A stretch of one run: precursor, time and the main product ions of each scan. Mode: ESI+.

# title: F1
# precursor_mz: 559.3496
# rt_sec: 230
             mass RelativeIntensity
-----------------------------------
          89.0566                17
         133.0831                12
         177.1097                19
         215.1264               100
         216.1294                20
         259.1509                13
         541.3213                24
         557.3073                27
         557.6550                23
         559.3482                20

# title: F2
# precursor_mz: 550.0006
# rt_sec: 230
             mass RelativeIntensity
-----------------------------------
          80.0531                23
          89.0583               100
         102.0664                27
         133.0846               100
         146.0932                15
         155.0985                20
         175.0907                16
         177.1102                64
         221.1382                32
         265.1626                14

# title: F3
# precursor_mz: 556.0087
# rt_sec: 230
             mass RelativeIntensity
-----------------------------------
          89.0576               100
         102.0639                20
         131.0682                19
         133.0848                94
         177.1107                47
         188.1003                20
         199.1157                20
         210.1156                24
         215.1260                65
         221.1348                20

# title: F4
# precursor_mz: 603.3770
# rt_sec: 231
             mass RelativeIntensity
-----------------------------------
         133.0855                 8
         215.1270               100
         216.1303                10
         259.1523                11
         303.1762                 7
         347.2035                 7
         567.3391                19
         585.3447                14
         586.3531                 7
         603.3762                22

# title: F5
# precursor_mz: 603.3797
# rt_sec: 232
             mass RelativeIntensity
-----------------------------------
          89.0600                10
         133.0850                12
         177.1120                10
         215.1262               100
         216.1312                22
         259.1527                17
         303.1787                10
         567.3385                10
         585.3535                14
         603.3734                17

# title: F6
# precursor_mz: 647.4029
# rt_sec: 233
             mass RelativeIntensity
-----------------------------------
         133.0849                17
         197.1186                 5
         215.1271               100
         216.1290                 9
         259.1539                11
         303.1813                15
         611.3635                 4
         612.3682                 5
         629.3700                14
         647.4012                23

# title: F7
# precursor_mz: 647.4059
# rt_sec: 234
             mass RelativeIntensity
-----------------------------------
          89.0587                 8
         133.0845                 9
         197.1178                 7
         215.1264               100
         216.1327                10
         259.1521                13
         303.1764                 9
         611.3687                 8
         629.3717                 9
         647.4059                15

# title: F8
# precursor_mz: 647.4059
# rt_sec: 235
             mass RelativeIntensity
-----------------------------------
         133.0835                20
         177.1101                14
         197.1122                 9
         215.1264               100
         216.1275                 6
         259.1507                 8
         303.1785                12
         347.2060                 8
         629.3658                 6
         647.4009                20

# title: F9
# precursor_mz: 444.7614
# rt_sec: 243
             mass RelativeIntensity
-----------------------------------
         117.0875                36
         176.1380                37
         193.0514                32
         215.1292                48
         273.1527                50
         361.1722                31
         361.2011                32
         425.3111                67
         427.2404               100
         443.2226                30

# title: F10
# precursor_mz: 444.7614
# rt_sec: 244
             mass RelativeIntensity
-----------------------------------
          89.0608                45
         117.0890                92
         149.0245                52
         189.1089                79
         215.1276                51
         233.1733                48
         271.2020                60
         424.7863                56
         427.2409               100
         443.2070                68

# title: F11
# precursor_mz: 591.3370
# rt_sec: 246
             mass RelativeIntensity
-----------------------------------
          80.0541                12
          87.0455                10
          89.0576                44
         133.0831                10
         177.1130                17
         215.1142                 9
         221.1403                12
         263.1394                10
         572.2411                11
         591.3336               100

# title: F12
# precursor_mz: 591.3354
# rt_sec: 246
             mass RelativeIntensity
-----------------------------------
          89.0580                16
         102.0719                 7
         133.0815                20
         199.1310                22
         221.1353                 8
         419.2263                 9
         422.2260                 9
         464.2157                 9
         589.2993                13
         591.3387               100

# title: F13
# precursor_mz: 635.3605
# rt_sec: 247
             mass RelativeIntensity
-----------------------------------
          80.0509                 8
         243.1479                 8
         305.1488                 7
         336.2172                 7
         388.2597                 7
         530.3584                 8
         581.9618                 8
         602.5204                11
         632.3699                 9
         635.3659               100

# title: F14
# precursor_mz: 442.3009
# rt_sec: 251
             mass RelativeIntensity
-----------------------------------
          89.0563                 8
         143.1061               100
         144.1086                16
         177.1088                 7
         247.0507                 3
         425.2730                23
         426.2928                 4
         442.2947                22

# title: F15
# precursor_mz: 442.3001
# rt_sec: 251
             mass RelativeIntensity
-----------------------------------
         131.0387                 6
         133.0874                 7
         143.1050               100
         144.1078                 8
         177.1099                12
         248.2001                 4
         395.1495                 4
         425.2741                25
         440.7563                 4
         442.2964                23

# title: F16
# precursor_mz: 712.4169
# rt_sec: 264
             mass RelativeIntensity
-----------------------------------
          89.1059                19
         147.0623                18
         218.1017                23
         271.2333                14
         293.1733                13
         399.1891                15
         473.0467                13
         622.5858                18
         710.4301                15
         712.4139               100

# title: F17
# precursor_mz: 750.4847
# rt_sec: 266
             mass RelativeIntensity
-----------------------------------
          89.0577                25
         143.1039               100
         200.1353                20
         201.1542                12
         295.1758                11
         345.1481                11
         553.0298                10
         716.1010                16
         747.2499                16
         750.4921                72

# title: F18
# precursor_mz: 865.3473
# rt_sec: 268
             mass RelativeIntensity
-----------------------------------
         133.1022                 8
         221.1463                14
         305.0027                 8
         414.1934                 9
         545.3217                10
         562.3215                 9
         790.4656                 9
         845.3837                11
         863.4354                12
         865.3512               100

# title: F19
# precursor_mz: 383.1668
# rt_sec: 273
             mass RelativeIntensity
-----------------------------------
          79.0548                 6
         112.0775                 5
         121.1035                 6
         191.1457                 5
         243.0845                 4
         337.2197                 8
         365.3123                 5
         380.9789                 7
         381.1800                17
         383.1703               100

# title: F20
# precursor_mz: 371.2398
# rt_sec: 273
             mass RelativeIntensity
-----------------------------------
         115.0373                57
         177.1264                57
         189.0398                48
         208.0996                55
         215.1169                48
         313.9593                60
         335.2260               100
         348.3704                81
         369.1814                74
         369.2217                67

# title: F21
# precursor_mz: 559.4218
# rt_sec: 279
             mass RelativeIntensity
-----------------------------------
          80.0532                38
          89.0574                33
         117.0920               100
         123.0820                29
         161.1315                29
         175.1311                94
         213.1493                31
         251.0854                30
         504.2922                39
         541.3892                85

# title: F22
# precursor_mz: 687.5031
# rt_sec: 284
             mass RelativeIntensity
-----------------------------------
          80.0529                 5
         144.0801                 6
         215.1254                 9
         216.1278                 7
         223.2093                 4
         355.1897                 5
         355.2419               100
         356.2466                18
         684.4177                 5
         685.2770                 6

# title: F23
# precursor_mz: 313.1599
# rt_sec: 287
             mass RelativeIntensity
-----------------------------------
          81.0706                 7
          93.0690                15
         121.0628                 8
         133.1046                10
         177.1302                10
         204.1286                 8
         238.1255                13
         273.0599                 7
         291.0674                 7
         313.1610               100

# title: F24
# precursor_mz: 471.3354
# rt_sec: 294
             mass RelativeIntensity
-----------------------------------
         133.0846                 4
         171.1365               100
         172.1396                 9
         453.3044                16
         454.3088                 5
         471.3345                 4

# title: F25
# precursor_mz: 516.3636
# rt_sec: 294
             mass RelativeIntensity
-----------------------------------
          89.0577                 4
         133.0844                 4
         171.1367               100
         172.1398                11
         497.3327                16
         498.3330                 5
         514.3577                19

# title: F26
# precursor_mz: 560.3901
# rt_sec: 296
             mass RelativeIntensity
-----------------------------------
          89.0586                 5
         133.0843                 6
         171.1366               100
         172.1401                10
         541.3578                19
         542.3624                 5
         558.3842                36

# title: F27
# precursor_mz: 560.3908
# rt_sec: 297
             mass RelativeIntensity
-----------------------------------
          89.0581                 5
         133.0845                 6
         171.1368               100
         172.1397                11
         541.3571                17
         542.3593                 4
         558.3846                35

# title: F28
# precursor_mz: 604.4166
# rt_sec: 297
             mass RelativeIntensity
-----------------------------------
          89.0583                 7
         133.0845                 6
         171.1366               100
         172.1402                10
         177.1108                 3
         585.3832                15
         586.3867                 5
         602.4106                45
         604.4171                 3

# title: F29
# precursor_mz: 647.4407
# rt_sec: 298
             mass RelativeIntensity
-----------------------------------
          89.0588                 6
         133.0844                 7
         171.1367               100
         172.1410                10
         629.4099                10
         647.4403                16

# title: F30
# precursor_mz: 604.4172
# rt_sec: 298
             mass RelativeIntensity
-----------------------------------
          89.0581                 7
         133.0842                 6
         171.1368               100
         172.1396                12
         585.3846                17
         586.3865                 4
         602.4112                52
         604.4164                 4

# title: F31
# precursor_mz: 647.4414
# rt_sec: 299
             mass RelativeIntensity
-----------------------------------
          89.0580                 6
         133.0842                 7
         171.1366               100
         172.1395                 9
         177.1113                 3
         629.4102                11
         647.4413                17

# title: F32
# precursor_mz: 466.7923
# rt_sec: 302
             mass RelativeIntensity
-----------------------------------
          89.0586                 9
          97.0641                 6
         171.1368               100
         172.1381                11
         177.1113                 7
         205.1581                 6
         347.1823                 7
         355.1180                 5
         407.2040                 8
         414.1571                 5

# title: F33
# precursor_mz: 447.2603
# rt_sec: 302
             mass RelativeIntensity
-----------------------------------
          89.0584                15
         133.0865                17
         171.1356               100
         172.1403                16
         177.1111                13
         251.1670                 4
         426.1430                 5
         429.1259                 5
         444.7495                 5
         447.2560                86

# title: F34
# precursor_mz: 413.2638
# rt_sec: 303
             mass RelativeIntensity
-----------------------------------
          89.0588                 4
          93.0657                 3
         127.1105                 3
         139.0828                 2
         171.1358                20
         172.1382                 3
         355.2594                 3
         385.1792                 2
         411.2059                10
         413.2642               100

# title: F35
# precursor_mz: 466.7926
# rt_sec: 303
             mass RelativeIntensity
-----------------------------------
          89.0568                14
         133.0849                13
         151.1112                 5
         171.1356               100
         172.1406                19
         177.1132                 5
         215.1574                 6
         348.1687                 5
         391.1407                 5
         458.2809                 9

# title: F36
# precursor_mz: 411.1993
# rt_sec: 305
             mass RelativeIntensity
-----------------------------------
          93.0711                 5
          95.0891                 5
         149.1285                15
         187.1512                 5
         291.1545                10
         349.1947                 5
         350.2012                 5
         351.1736                12
         409.2208                14
         411.2018               100

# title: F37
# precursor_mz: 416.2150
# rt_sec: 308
             mass RelativeIntensity
-----------------------------------
         107.0840                 8
         119.0839               100
         120.0881                11
         135.0793                12
         147.0633                 4

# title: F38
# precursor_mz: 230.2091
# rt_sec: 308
             mass RelativeIntensity
-----------------------------------
         124.0826                 9
         129.0677                 6
         159.1201                12
         202.2227                17
         212.1978                11
         215.9883                11
         230.2115               100

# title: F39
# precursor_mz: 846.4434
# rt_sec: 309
             mass RelativeIntensity
-----------------------------------
         119.0842                68
         120.0884                 8
         135.0797                28
         147.0639                 6
         281.1359                21
         415.2109               100
         416.2111                32
         432.2387                31
         433.2433                 8
         437.1930                50

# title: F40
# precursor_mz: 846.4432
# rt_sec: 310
             mass RelativeIntensity
-----------------------------------
         119.0841                68
         135.0795                37
         281.1402                15
         282.1414                 9
         415.2109               100
         416.2116                32
         432.2375                30
         433.2493                 8
         437.1904                36
         438.1974                 8

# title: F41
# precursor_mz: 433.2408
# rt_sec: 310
             mass RelativeIntensity
-----------------------------------
         119.0839               100
         120.0869                10
         129.0548                 7
         135.0781                36
         147.0624                 6
         281.1392                12
         405.1626                 7
         406.1657                 5
         415.2093                30
         416.2146                 9

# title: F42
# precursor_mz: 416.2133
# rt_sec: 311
             mass RelativeIntensity
-----------------------------------
          81.0381                 3
          85.0258                 4
         103.0528                 5
         117.0622                 4
         119.0842               100
         120.0860                10
         135.0800                25
         281.1352                 6

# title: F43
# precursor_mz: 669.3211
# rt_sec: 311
             mass RelativeIntensity
-----------------------------------
         133.0863                14
         139.0815                 7
         173.1154                 7
         182.1266                 7
         357.1445               100
         358.1573                24
         359.1475                12
         375.1601                10
         395.0956                10
         451.2498                 7

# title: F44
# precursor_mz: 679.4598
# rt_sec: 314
             mass RelativeIntensity
-----------------------------------
         118.0828                 3
         137.0927                 3
         251.1635                 3
         335.1620                 6
         336.1705                 4
         380.2822                 3
         567.3054                 4
         664.5193                 3
         677.3939                 3
         679.4583               100

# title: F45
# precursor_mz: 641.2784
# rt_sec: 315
             mass RelativeIntensity
-----------------------------------
         131.0843                 8
         157.1037                12
         199.1462                25
         259.1714                14
         401.1904                18
         579.2747                20
         581.2535                48
         583.2601                 7
         639.2937                66
         641.2817               100

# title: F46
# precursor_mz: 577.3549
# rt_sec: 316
             mass RelativeIntensity
-----------------------------------
          89.0594                 8
         184.0684                 9
         191.1413                 9
         215.0992                10
         275.2118                11
         437.2599                 9
         502.8075                12
         530.9628                11
         574.3755                11
         577.3549               100

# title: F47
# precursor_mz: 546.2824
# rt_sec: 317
             mass RelativeIntensity
-----------------------------------
         117.0711                 7
         133.0862                 9
         171.0777                 6
         227.2015                 9
         321.1992                 6
         332.1161                10
         355.2589                 7
         411.2292                 6
         528.2660                20
         546.2828               100

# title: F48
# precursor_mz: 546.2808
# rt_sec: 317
             mass RelativeIntensity
-----------------------------------
          87.0467                 8
         162.1129                10
         283.1801                 7
         366.2292                 8
         411.2292                10
         477.2553                 8
         501.1122                 7
         505.0690                 7
         528.1055                 9
         546.2820               100

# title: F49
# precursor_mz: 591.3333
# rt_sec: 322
             mass RelativeIntensity
-----------------------------------
         173.1410                 4
         227.1357                 5
         239.1151                 4
         276.1171                 4
         320.1833                 4
         330.2037                 4
         545.3289                 6
         586.0656                 4
         589.3391                 6
         591.3372               100

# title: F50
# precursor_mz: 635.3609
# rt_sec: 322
             mass RelativeIntensity
-----------------------------------
         155.0963                 6
         157.0994                 8
         171.1373                 8
         272.1706                 6
         273.2214                 6
         468.4188                 8
         519.2552                12
         632.3992                 7
         633.3875                 8
         635.3617               100

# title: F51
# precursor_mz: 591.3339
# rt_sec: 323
             mass RelativeIntensity
-----------------------------------
         130.0766                 4
         171.1363                 9
         213.1675                 5
         317.7166                 6
         335.2161                 4
         365.7287                 5
         475.2270                 4
         562.7213                 5
         589.3560                 6
         591.3323               100

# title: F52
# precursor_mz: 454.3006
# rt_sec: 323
             mass RelativeIntensity
-----------------------------------
          83.0834                 3
         171.1365               100
         172.1381                11
         177.1253                 4
         300.2765                 4
         332.1877                 3
         373.1624                 3
         409.2806                 5
         429.2071                 4
         454.2991                19

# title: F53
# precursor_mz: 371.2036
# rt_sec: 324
             mass RelativeIntensity
-----------------------------------
          91.0502                 4
         119.0867                 6
         147.1163                 4
         151.1486                 3
         157.0995                 4
         223.1553                 5
         346.2114                 4
         349.0117                 5
         355.2696                 4
         371.2016               100

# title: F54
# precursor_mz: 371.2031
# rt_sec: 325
             mass RelativeIntensity
-----------------------------------
          95.0825                 1
         137.1321                 3
         249.1859                 1
         311.9529                 2
         322.2484                 1
         328.1996                 5
         329.2007                 1
         346.2037                 2
         355.2664                 1
         371.2018               100

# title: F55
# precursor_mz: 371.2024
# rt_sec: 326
             mass RelativeIntensity
-----------------------------------
         116.9599                 7
         175.1204                13
         187.0226                 6
         203.1460                 7
         249.1766                 6
         346.2112                15
         355.0696                 6
         357.9969                 5
         365.3994                10
         371.2010               100

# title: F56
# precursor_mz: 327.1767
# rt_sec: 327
             mass RelativeIntensity
-----------------------------------
          75.0281                 9
          91.0513                12
         109.1000                 8
         213.0575                 7
         243.1743                 8
         266.3145                 8
         284.1388                 8
         317.1825                 9
         325.1613                14
         327.1781               100

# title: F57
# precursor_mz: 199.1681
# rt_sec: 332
             mass RelativeIntensity
-----------------------------------
          87.0514                 7
          88.0751                 5
         115.9544                 4
         128.9503                 3
         130.9665                 4
         135.9645                 2
         144.1341                 2
         174.9754                 3
         185.0825                 4
         199.1661               100

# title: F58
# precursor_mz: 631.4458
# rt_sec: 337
             mass RelativeIntensity
-----------------------------------
          89.0579                 4
         133.0846                 4
         177.1116                 4
         199.1681               100
         200.1732                12
         613.4184                12
         614.4215                 4
         631.4433                18

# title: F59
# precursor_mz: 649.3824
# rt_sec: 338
             mass RelativeIntensity
-----------------------------------
         157.0993                 1
         175.1305                 1
         199.1650                 2
         227.1737                 2
         311.0295                 1
         319.1368                 1
         591.3698                 4
         592.3658                 2
         647.4270                 2
         649.3765               100

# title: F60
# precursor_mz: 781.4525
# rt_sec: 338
             mass RelativeIntensity
-----------------------------------
         171.1340                 6
         199.1710                12
         200.1704                 7
         345.2233                 5
         723.4540                 6
         724.4556                 6
         777.4963                14
         778.1147                 6
         779.5189                22
         781.4538               100

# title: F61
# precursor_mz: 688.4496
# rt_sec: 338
             mass RelativeIntensity
-----------------------------------
          89.0582                22
         133.0831                 9
         199.1679               100
         200.1715                24
         227.2004                14
         349.1799                18
         363.1901                12
         635.3846                14
         685.3561                 8
         688.4528                58

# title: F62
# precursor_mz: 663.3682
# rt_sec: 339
             mass RelativeIntensity
-----------------------------------
         105.0671                61
         145.0986                69
         146.0976                60
         177.1092                68
         196.2231                60
         199.1686                71
         227.1888                96
         285.2149               100
         607.3065                85
         661.4203                63

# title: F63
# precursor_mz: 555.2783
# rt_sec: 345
             mass RelativeIntensity
-----------------------------------
         133.0842                15
         177.1263                46
         247.1447                11
         439.2938                15
         443.8830                11
         473.3479                23
         495.2611                19
         509.8432                12
         553.3161                21
         555.2761               100

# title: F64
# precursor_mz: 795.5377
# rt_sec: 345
             mass RelativeIntensity
-----------------------------------
         227.2018                11
         279.8432                 7
         292.2194                 9
         392.2201                 7
         437.2822                 7
         715.0284                 7
         737.3668                 8
         759.2468                 7
         793.4826                 6
         795.5437               100

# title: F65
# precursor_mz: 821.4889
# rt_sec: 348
             mass RelativeIntensity
-----------------------------------
         171.1364                14
         180.0622                 6
         215.1233                 6
         259.1535                 7
         279.2089                 7
         671.3068                 6
         705.3095                 9
         771.4938                 6
         819.5238                 6
         821.4896               100

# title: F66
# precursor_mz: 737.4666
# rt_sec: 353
             mass RelativeIntensity
-----------------------------------
         199.1677                 6
         213.1829                10
         302.2267                 6
         415.1844                 6
         493.2301                 6
         704.3893                 7
         733.4739                15
         734.4735                15
         735.4979                12
         737.4647               100

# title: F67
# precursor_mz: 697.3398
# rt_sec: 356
             mass RelativeIntensity
-----------------------------------
         133.0827                18
         221.1481                13
         255.2069                16
         397.2452                13
         517.2720                15
         575.3134                17
         635.3411                27
         637.3270                45
         695.3580                87
         697.3458               100

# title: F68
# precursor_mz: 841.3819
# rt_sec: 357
             mass RelativeIntensity
-----------------------------------
         221.1368                 7
         279.2106                 7
         421.2337                 9
         721.3441                14
         779.3825                 9
         781.3626                16
         782.3663                 8
         839.4088                27
         839.4951                19
         841.3890               100

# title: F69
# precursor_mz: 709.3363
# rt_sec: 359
             mass RelativeIntensity
-----------------------------------
         133.0850                17
         297.2423                 9
         409.2345                11
         531.2924                12
         589.2987                17
         649.3216                17
         663.4573                10
         677.0547                10
         707.4189               100
         709.3453                93

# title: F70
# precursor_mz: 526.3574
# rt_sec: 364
             mass RelativeIntensity
-----------------------------------
          88.0355                 8
          89.0583                10
         106.0502                10
         119.0841                10
         177.1078                 8
         199.1689               100
         200.1737                 8
         203.1796                24
         341.3066                30
         526.3573                24

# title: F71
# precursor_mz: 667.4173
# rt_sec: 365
             mass RelativeIntensity
-----------------------------------
          89.0583                76
         133.0840                85
         177.1097                63
         247.2040                31
         291.2324                30
         451.2318                43
         661.7358                40
         665.4241                60
         665.7639                70
         667.4130               100

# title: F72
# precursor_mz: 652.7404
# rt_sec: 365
             mass RelativeIntensity
-----------------------------------
          89.0580                57
         121.0618                18
         133.0849                60
         144.0760                32
         177.1109                48
         247.2079                19
         291.2310                20
         650.7458                25
         651.0641                20
         652.7367               100

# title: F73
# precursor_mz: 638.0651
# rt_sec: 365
             mass RelativeIntensity
-----------------------------------
          89.0582                59
         133.0828               100
         177.1103                40
         188.1042                36
         221.1362                36
         227.2004                35
         247.2034                50
         451.2311                46
         636.4059                37
         638.0593                69

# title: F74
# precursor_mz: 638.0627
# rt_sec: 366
             mass RelativeIntensity
-----------------------------------
          89.0585                49
         133.0845               100
         177.1099                62
         210.1161                29
         221.1364                35
         451.2308                25
         630.4009                24
         636.0766                51
         636.4012                31
         638.0572                99

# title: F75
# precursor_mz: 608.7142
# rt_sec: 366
             mass RelativeIntensity
-----------------------------------
          85.0992                22
          87.0418                21
          89.0577               100
         121.0620                22
         133.0858                87
         177.1116                62
         199.1234                22
         291.2329                23
         407.2005                21
         608.7085                39

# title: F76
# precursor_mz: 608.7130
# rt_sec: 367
             mass RelativeIntensity
-----------------------------------
          85.0994                31
          89.0583               100
         124.0794                36
         133.0841                80
         177.1105                73
         221.1393                44
         291.2314                32
         602.6962                35
         607.0522                55
         608.7084                85

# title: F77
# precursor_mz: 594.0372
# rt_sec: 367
             mass RelativeIntensity
-----------------------------------
          85.0985                28
          89.0586                57
         121.0623                26
         131.0683                23
         133.0853               100
         177.1108                55
         188.1017                23
         232.1275                22
         247.2026                31
         594.0344                35

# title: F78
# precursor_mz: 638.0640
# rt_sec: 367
             mass RelativeIntensity
-----------------------------------
          89.0580                91
         133.0842               100
         166.0896                24
         177.1113                58
         247.2038                26
         291.2278                24
         495.2585                21
         636.0717                58
         636.4030                39
         638.0548                95

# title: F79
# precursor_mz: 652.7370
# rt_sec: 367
             mass RelativeIntensity
-----------------------------------
          89.0583                59
         121.0638                34
         133.0837               100
         144.0769                28
         166.0898                22
         177.1110                52
         199.1241                22
         650.7529                27
         651.0829                23
         652.7325                57

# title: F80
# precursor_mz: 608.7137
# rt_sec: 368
             mass RelativeIntensity
-----------------------------------
          85.0990                21
          89.0582                74
         121.0630                20
         133.0848               100
         177.1099                54
         188.1027                26
         221.1373                28
         291.2317                22
         451.2285                27
         608.7076                51

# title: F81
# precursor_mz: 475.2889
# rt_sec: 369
             mass RelativeIntensity
-----------------------------------
          87.0419                 5
          89.0583                18
         133.0850                10
         227.1987               100
         228.2026                15
         464.2949                 3
         475.2888                78

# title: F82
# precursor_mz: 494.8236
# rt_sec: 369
             mass RelativeIntensity
-----------------------------------
          89.0582                13
         133.0846                11
         177.1109                 3
         210.1163                 3
         227.1995               100
         228.2023                12
         486.3066                 4

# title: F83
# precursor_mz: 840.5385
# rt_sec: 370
             mass RelativeIntensity
-----------------------------------
         133.0835                 1
         227.1993                 4
         228.2024                 3
         639.3597                 2
         836.5839                 2
         837.5058                 6
         837.5908                 1
         838.0087                 5
         838.5054                 2
         840.5386               100

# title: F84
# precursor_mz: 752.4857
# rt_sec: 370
             mass RelativeIntensity
-----------------------------------
         133.0837                 2
         227.2001                 2
         228.2041                 2
         551.3042                 3
         749.4504                 5
         749.9531                 5
         750.4516                 3
         752.4863               100

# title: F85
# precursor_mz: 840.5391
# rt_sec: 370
             mass RelativeIntensity
-----------------------------------
         133.0843                 1
         227.1987                 3
         228.2028                 2
         639.3575                 2
         836.5868                 2
         837.5037                 3
         837.5843                 1
         838.0076                 2
         838.5084                 1
         840.5389               100

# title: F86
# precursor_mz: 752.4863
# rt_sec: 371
             mass RelativeIntensity
-----------------------------------
         227.1994                 2
         228.2018                 1
         551.3036                 3
         749.4573                 2
         749.9525                 2
         752.4872               100

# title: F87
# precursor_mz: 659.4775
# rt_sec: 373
             mass RelativeIntensity
-----------------------------------
          89.0584                 5
         133.0840                 7
         227.1995               100
         228.2025                16
         641.4468                 8
         659.4780                15

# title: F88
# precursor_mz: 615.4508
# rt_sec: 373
             mass RelativeIntensity
-----------------------------------
          89.0583                 4
         133.0848                 5
         227.1995               100
         228.2029                15
         597.4218                10
         598.4267                 4
         615.4509                11

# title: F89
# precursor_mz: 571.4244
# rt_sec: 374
             mass RelativeIntensity
-----------------------------------
          89.0583                 3
         133.0843                 5
         227.1996               100
         228.2029                15
         553.3948                14
         554.3986                 5
         571.4240                 9

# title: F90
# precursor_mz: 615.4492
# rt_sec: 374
             mass RelativeIntensity
-----------------------------------
          89.0584                 5
         133.0845                 4
         227.1997               100
         228.2031                15
         597.4218                11
         598.4252                 4
         615.4510                12

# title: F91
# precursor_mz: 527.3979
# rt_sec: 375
             mass RelativeIntensity
-----------------------------------
         227.1993               100
         228.2023                15
         509.3668                15
         510.3727                 4
         527.3972                 5

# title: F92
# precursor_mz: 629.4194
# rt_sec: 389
             mass RelativeIntensity
-----------------------------------
          89.0585                14
          90.0642                 9
         133.0867                14
         205.1081                11
         243.1416                10
         257.2329                 9
         626.0388                17
         626.4390                11
         627.4105                19
         629.4186               100

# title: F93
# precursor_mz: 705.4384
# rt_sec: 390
             mass RelativeIntensity
-----------------------------------
          89.0564                13
         144.1102                 8
         171.1367                 7
         449.3374                 8
         523.3353                11
         563.5132                11
         643.3535                10
         702.4413                 8
         703.5042                 9
         705.4361               100

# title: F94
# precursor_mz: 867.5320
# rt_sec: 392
             mass RelativeIntensity
-----------------------------------
          89.0575                 5
         187.1375                 6
         227.2000                 8
         228.1995                 8
         242.2841                 8
         807.4100                 5
         863.5718                16
         864.5268                 6
         865.5624                 6
         867.5283               100

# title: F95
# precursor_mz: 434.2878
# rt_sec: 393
             mass RelativeIntensity
-----------------------------------
          97.1021                15
          98.9832                44
         136.0381               100
         137.1302                13
         141.1236                21
         154.0474                49
         245.2212                12
         299.2577                26
         416.2818                29
         434.2930                83

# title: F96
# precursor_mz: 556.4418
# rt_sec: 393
             mass RelativeIntensity
-----------------------------------
          89.0571                19
         133.0821                54
         177.1133                20
         227.1987                30
         539.4247                38
         540.4106                24
         541.4268                16
         553.3075                16
         554.3062                16
         556.4459               100

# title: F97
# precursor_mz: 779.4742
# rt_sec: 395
             mass RelativeIntensity
-----------------------------------
          89.0573                 4
         227.2008                 7
         325.2720                 3
         479.2610                 4
         579.2930                 3
         775.5223                 4
         776.5154                 4
         777.4424                 5
         777.4897                 6
         779.4772               100

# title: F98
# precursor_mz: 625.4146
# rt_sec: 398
             mass RelativeIntensity
-----------------------------------
         227.1996                14
         245.9358                 5
         393.9692                 5
         413.9747                 3
         475.9925                 4
         477.9900                 3
         540.0040                 8
         558.0206                 3
         622.0285               100
         623.0331                27

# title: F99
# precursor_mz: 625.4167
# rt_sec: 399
             mass RelativeIntensity
-----------------------------------
         227.1992                14
         228.2030                 3
         245.9343                 4
         393.9673                 3
         540.0076                 8
         558.0136                 3
         622.0282               100
         623.0302                24

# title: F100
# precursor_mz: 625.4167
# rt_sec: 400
             mass RelativeIntensity
-----------------------------------
         227.1998                14
         243.9408                 3
         245.9344                 5
         331.9516                 4
         393.9689                 5
         477.9880                 3
         540.0071                11
         558.0156                 4
         622.0295               100
         623.0331                28

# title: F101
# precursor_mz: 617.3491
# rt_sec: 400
             mass RelativeIntensity
-----------------------------------
         246.9221                17
         267.9396                17
         289.9444                23
         331.9521                23
         393.9689                17
         413.9767                17
         475.9926                21
         540.0060                40
         558.0176                22
         617.3552               100

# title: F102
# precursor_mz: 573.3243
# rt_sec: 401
             mass RelativeIntensity
-----------------------------------
         133.0846                 5
         227.1968                 3
         255.2325                23
         256.2387                 4
         501.3017                 4
         502.3111                 6
         566.3674                 4
         570.8400                 4
         571.4410                 4
         573.3251               100

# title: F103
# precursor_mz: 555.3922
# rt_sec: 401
             mass RelativeIntensity
-----------------------------------
         133.0834                 5
         227.1994               100
         228.2043                12
         255.2316                13
         553.3319                 4
         555.3903                11

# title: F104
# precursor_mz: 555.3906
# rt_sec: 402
             mass RelativeIntensity
-----------------------------------
          89.0573                 4
         227.1993               100
         228.2015                16
         255.2303                12
         509.3698                 3
         555.3942                11

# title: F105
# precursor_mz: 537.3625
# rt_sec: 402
             mass RelativeIntensity
-----------------------------------
          89.0569                 4
         205.1130                 3
         227.1990               100
         228.2043                12
         255.2278                 8
         256.2327                 4
         501.3748                 4
         533.8304                 5
         534.3351                12

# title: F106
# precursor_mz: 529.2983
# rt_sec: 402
             mass RelativeIntensity
-----------------------------------
          89.0579                14
         177.1094                 5
         210.1123                 4
         227.2007                 4
         232.1260                 4
         255.2307                74
         256.2349                12
         457.2800                15
         458.2740                 5
         529.3030               100

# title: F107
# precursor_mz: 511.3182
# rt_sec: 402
             mass RelativeIntensity
-----------------------------------
          89.0590                 9
         133.0848                 5
         211.2056                 7
         227.1987               100
         228.2026                17
         229.2046                 5
         255.2313                85
         256.2329                14
         509.3155                 4
         511.3191                86

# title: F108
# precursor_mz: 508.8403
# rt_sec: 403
             mass RelativeIntensity
-----------------------------------
          89.0585                13
         133.0838                 8
         177.1115                 9
         227.1986               100
         228.2017                15
         255.2306                95
         256.2367                12
         500.3218                 6
         500.8327                 5
         507.2909                 9

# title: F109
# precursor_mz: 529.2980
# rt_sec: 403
             mass RelativeIntensity
-----------------------------------
          89.0583                 5
         133.0861                 9
         166.0875                 4
         188.1046                 4
         255.2311                61
         256.2319                11
         457.2741                12
         458.2794                 5
         526.3466                 4
         529.2979               100

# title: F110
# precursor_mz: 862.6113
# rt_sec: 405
             mass RelativeIntensity
-----------------------------------
          89.0580                 9
         133.0846                 9
         177.1129                 4
         255.2309               100
         256.2341                17
         862.6109                43

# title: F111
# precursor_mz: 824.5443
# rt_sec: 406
             mass RelativeIntensity
-----------------------------------
         255.2298                 2
         256.2345                 3
         257.2372                 1
         595.3331                 3
         820.5906                 2
         824.5432               100

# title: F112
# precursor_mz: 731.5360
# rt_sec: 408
             mass RelativeIntensity
-----------------------------------
          89.0583                 5
         133.0848                 7
         255.2309               100
         256.2340                18
         713.5043                 6
         731.5359                15

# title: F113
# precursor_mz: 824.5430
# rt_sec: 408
             mass RelativeIntensity
-----------------------------------
         255.2300                 3
         256.2346                 2
         595.3336                 2
         820.5917                 3
         824.5446               100

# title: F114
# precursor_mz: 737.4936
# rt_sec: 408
             mass RelativeIntensity
-----------------------------------
         735.4879               100
         737.4949                10

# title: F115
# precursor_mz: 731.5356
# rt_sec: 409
             mass RelativeIntensity
-----------------------------------
          89.0586                 4
         133.0849                 6
         255.2309               100
         256.2342                18
         713.5058                10
         714.5115                 3
         731.5367                31

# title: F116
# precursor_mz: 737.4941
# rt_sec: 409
             mass RelativeIntensity
-----------------------------------
         735.4883               100
         737.4938                11

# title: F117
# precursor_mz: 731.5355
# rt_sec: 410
             mass RelativeIntensity
-----------------------------------
          89.0580                 5
         133.0850                 6
         255.2309               100
         256.2346                18
         713.5049                 5
         731.5353                15

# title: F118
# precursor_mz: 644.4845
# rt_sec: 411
             mass RelativeIntensity
-----------------------------------
          89.0580                 4
         133.0845                 5
         255.2310               100
         256.2341                20
         625.4516                10
         626.4563                 3
         642.4786                39
         644.4841                 3

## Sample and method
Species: Homo sapiens
Instrument: maXis impact HD
Sample: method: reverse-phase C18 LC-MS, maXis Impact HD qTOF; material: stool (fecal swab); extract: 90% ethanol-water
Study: American Gut Phase 1 - Metabolomics
MassIVE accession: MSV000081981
